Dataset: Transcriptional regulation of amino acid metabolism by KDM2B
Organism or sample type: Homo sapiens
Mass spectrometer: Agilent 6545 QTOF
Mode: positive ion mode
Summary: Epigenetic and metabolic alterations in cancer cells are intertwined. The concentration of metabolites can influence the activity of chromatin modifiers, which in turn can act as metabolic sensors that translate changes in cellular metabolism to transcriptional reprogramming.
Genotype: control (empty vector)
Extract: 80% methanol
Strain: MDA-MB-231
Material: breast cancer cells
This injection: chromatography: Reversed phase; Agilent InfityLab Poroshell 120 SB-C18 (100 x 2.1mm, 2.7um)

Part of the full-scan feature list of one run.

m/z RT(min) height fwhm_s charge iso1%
173.0283 26.58 4.3e5 96 - -
98.9844 26.72 2.0e5 5 - -
161.9809 26.78 2.3e5 23 - -
87.0921 26.82 1.7e5 32 - -
99.0442 26.86 1.9e5 9 - -
161.9810 27.10 2.4e5 33 - -
172.9764 27.11 3.9e5 19 - -
99.0443 27.28 1.9e5 15 - -
172.9764 27.44 3.8e5 7 - -
127.0752 27.55 1.7e5 30 - -
98.9844 27.58 1.9e5 6 - -
172.9765 27.60 3.6e5 6 - -
87.0921 27.72 1.7e5 25 - -
99.0443 27.95 2.1e5 54 - -
161.9808 27.98 2.3e5 15 - -
161.9691 28.19 2.2e5 12 - -
161.9693 28.27 2.1e5 6 - -
173.0283 28.45 4.0e5 66 - -
172.9765 28.50 3.8e5 9 - -
161.9692 28.67 2.0e5 6 - -
87.0922 28.73 1.7e5 48 - -
161.9811 28.79 2.1e5 23 - -
153.0908 28.84 1.7e5 70 - -
98.9844 29.15 1.8e5 7 - -
173.0283 29.18 3.7e5 29 - -
161.9692 29.34 2.3e5 8 - -
131.9611 29.34 1.8e5 196 - -
161.9809 29.45 2.2e5 14 - -
99.0443 29.52 1.9e5 72 - -
127.0752 29.52 1.7e5 21 - -
161.9691 29.74 2.3e5 11 - -
